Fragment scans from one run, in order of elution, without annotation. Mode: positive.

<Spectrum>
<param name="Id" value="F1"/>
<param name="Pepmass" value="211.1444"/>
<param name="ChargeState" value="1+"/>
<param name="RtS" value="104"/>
<mz>114.0907 115.0928 126.0764 138.1256 154.0752 183.1440 188.8966 194.1303 211.1414</mz>
<intensity>0.246 0.105 0.266 0.357 0.102 0.377 0.058 0.236 1.000</intensity>
</Spectrum>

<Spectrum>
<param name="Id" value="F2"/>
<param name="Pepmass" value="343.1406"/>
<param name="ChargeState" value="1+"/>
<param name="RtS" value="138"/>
<mz>181.0523 199.0539 201.0819 209.0469 209.0990 211.0592 235.0596 236.8582 240.1155 243.0809 243.1437 244.0834 255.0896 265.0822 277.7577 278.8768</mz>
<intensity>0.174 0.385 0.623 0.933 0.050 0.205 0.109 0.244 0.380 1.000 0.052 0.212 0.467 0.110 0.065 0.101</intensity>
</Spectrum>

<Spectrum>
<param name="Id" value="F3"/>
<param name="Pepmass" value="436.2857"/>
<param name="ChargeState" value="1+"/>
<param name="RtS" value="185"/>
<mz>107.0866 113.0563 121.0974 145.0990 159.0793 171.1163 183.1076 199.1477 209.1309 210.0878 212.1467 213.1624 226.1642 229.1187 241.1176 254.1723 264.1787 266.1606 272.1974 278.1942 332.1994 338.2151 342.2115 346.2188 357.2256 393.2472 418.2839 419.2824</mz>
<intensity>0.205 0.266 0.227 0.493 0.573 0.272 0.281 0.332 0.414 0.359 0.200 0.264 0.278 0.455 0.218 0.199 0.522 0.254 0.288 0.377 0.223 0.357 0.255 0.211 0.369 0.244 1.000 0.305</intensity>
</Spectrum>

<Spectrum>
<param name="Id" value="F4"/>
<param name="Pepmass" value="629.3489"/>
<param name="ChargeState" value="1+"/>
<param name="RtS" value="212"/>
<mz>177.0879 187.8125 192.2066 207.0764 208.1031 221.8882 224.0653 263.2272 283.1523 299.1523 313.1610 315.1747 316.7860 320.8245 366.4223 404.0006 413.0874 475.1764 527.9953 535.9407 553.2527 567.2665</mz>
<intensity>0.044 0.031 0.110 0.168 0.294 0.037 0.031 0.032 1.000 0.031 0.204 0.153 0.043 0.037 0.074 0.031 0.031 0.031 0.112 0.068 0.031 0.041</intensity>
</Spectrum>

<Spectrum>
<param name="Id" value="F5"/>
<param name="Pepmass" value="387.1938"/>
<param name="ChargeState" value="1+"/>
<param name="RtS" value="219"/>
<mz>174.9795 231.0750 232.0625 276.0655 331.1297 331.3362 332.1617 385.3441 387.1943</mz>
<intensity>0.088 0.108 0.057 0.027 1.000 0.020 0.049 0.023 0.971</intensity>
</Spectrum>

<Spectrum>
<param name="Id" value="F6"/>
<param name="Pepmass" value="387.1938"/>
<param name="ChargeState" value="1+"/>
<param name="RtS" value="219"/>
<mz>101.0647 105.0670 129.0711 132.0897 147.1152 148.1174 175.0145 175.1116 176.0107 176.0443 227.0459 227.0598 275.0622 275.0850 275.1066 275.2394</mz>
<intensity>0.040 0.085 0.126 0.081 0.258 0.030 1.000 0.039 0.145 0.024 0.024 0.037 0.053 0.031 0.022 0.028</intensity>
</Spectrum>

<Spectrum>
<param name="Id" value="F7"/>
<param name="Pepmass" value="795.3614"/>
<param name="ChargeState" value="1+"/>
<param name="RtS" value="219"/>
<mz>409.1733 409.3723 409.4549 409.9320 410.1775 795.3626</mz>
<intensity>0.947 0.050 0.033 0.029 0.089 1.000</intensity>
</Spectrum>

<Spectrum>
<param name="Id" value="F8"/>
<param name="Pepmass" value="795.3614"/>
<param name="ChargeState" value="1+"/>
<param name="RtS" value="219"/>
<mz>409.1757 409.4389 409.5051 410.1711 795.3597</mz>
<intensity>1.000 0.027 0.030 0.124 0.143</intensity>
</Spectrum>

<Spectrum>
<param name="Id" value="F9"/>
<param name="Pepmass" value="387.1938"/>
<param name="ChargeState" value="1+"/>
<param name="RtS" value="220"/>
<mz>129.0679 175.0137 227.0400 231.0716 275.0606 331.0849 331.1296 331.2065 331.2541 332.1327 332.1603 387.1925</mz>
<intensity>0.022 0.037 0.077 0.049 0.089 0.025 1.000 0.027 0.023 0.096 0.042 0.718</intensity>
</Spectrum>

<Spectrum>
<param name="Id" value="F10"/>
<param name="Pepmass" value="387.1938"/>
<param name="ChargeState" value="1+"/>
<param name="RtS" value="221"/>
<mz>129.0663 129.0768 147.1157 151.9345 157.0008 174.9872 175.0156 175.0932 227.0441 301.6974</mz>
<intensity>0.114 0.065 0.103 0.021 0.146 0.135 1.000 0.024 0.037 0.029</intensity>
</Spectrum>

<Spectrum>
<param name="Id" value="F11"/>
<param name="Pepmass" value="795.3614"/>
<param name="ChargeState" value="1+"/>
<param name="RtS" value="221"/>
<mz>221.9141 368.0093 368.6704 409.1739 409.2757 547.1882 593.2957 740.0021 791.0716 795.3588</mz>
<intensity>0.047 0.027 0.020 0.689 0.024 0.051 0.027 0.020 0.068 1.000</intensity>
</Spectrum>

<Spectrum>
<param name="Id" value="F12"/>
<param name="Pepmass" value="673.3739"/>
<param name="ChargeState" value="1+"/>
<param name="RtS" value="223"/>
<mz>177.0919 207.0872 207.1012 283.1501 345.3529 359.2037 360.2104 360.8089 388.3212 598.4352 644.3380 668.7593 673.3745</mz>
<intensity>0.091 0.107 0.121 0.243 0.023 0.319 0.237 0.065 0.034 0.085 0.042 0.043 1.000</intensity>
</Spectrum>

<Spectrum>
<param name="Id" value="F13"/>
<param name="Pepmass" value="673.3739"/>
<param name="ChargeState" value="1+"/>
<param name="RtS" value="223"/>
<mz>177.0865 177.1317 207.0964 207.1588 281.7605 283.1490 283.6991 284.3012 293.7113 359.2083 359.2645 360.2209 449.2941</mz>
<intensity>0.547 0.022 0.722 0.032 0.023 1.000 0.028 0.037 0.075 0.296 0.030 0.045 0.026</intensity>
</Spectrum>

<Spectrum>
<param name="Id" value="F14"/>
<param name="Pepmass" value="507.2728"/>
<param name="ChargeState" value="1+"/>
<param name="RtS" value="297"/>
<mz>370.9254 505.0684 505.0998 505.1642 507.2736</mz>
<intensity>0.008 0.009 0.008 0.019 1.000</intensity>
</Spectrum>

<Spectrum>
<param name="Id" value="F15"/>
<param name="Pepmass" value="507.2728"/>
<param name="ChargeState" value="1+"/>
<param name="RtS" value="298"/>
<mz>101.8775 197.1777 252.0243 452.5008 505.4693 507.2741</mz>
<intensity>0.009 0.017 0.011 0.026 0.013 1.000</intensity>
</Spectrum>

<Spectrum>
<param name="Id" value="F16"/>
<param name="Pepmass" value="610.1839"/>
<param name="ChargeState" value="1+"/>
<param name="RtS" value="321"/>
<mz>130.9708 147.0647 221.0871 221.2214 221.2407 221.7586 222.0777 222.1267 243.7300 281.0484 305.1103 323.1910 326.9743 333.2584 338.2699 354.9896 355.0708 356.0613 371.1027 371.1559 400.9778 438.4516 500.4125 598.3835 607.1743 607.7917 607.9376 610.1807</mz>
<intensity>0.012 0.095 0.111 0.035 0.017 0.025 0.219 0.025 0.022 0.088 0.157 0.020 0.030 0.027 0.012 0.027 0.430 0.102 0.230 0.013 0.037 0.017 0.012 0.024 0.037 0.054 0.034 1.000</intensity>
</Spectrum>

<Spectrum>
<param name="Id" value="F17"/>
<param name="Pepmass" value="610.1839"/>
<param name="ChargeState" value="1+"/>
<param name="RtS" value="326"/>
<mz>117.1212 147.0648 147.1222 219.8976 221.0812 221.1773 235.9861 244.8831 260.8951 265.1637 267.0014 267.9969 281.0494 281.1738 298.8935 326.9616 341.0166 341.0986 355.0703 355.1142 356.0525 399.0017 399.0292 400.9726 404.3364 463.3423</mz>
<intensity>0.054 1.000 0.046 0.076 0.335 0.135 0.064 0.063 0.108 0.204 0.278 0.199 0.436 0.107 0.091 0.302 0.632 0.054 0.692 0.072 0.154 0.355 0.127 0.077 0.108 0.108</intensity>
</Spectrum>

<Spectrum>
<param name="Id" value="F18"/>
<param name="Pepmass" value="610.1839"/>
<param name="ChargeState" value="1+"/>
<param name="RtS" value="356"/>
<mz>221.0826 221.1585 237.8017 281.0545 281.1359 281.3532 297.0676 308.8213 326.9628 355.0704 355.1336 355.4026 356.0608 356.3086 372.3411 375.2741 415.0405 445.1805 486.2079 501.1289 610.1865</mz>
<intensity>0.294 0.092 0.021 0.688 0.024 0.026 0.249 0.022 0.116 1.000 0.031 0.028 0.226 0.098 0.117 0.038 0.109 0.038 0.035 0.028 0.363</intensity>
</Spectrum>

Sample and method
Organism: Salinispora goodfellowii
Acquired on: 6520 Quadrupole Time-of-Flight LC/MS
Strain: CNY_666
Extract: ethyl acetate
Medium: A1 medium
Setting: isolation site: Madeira Islands
Time: day 12
Title: Salinispora chemotyping project
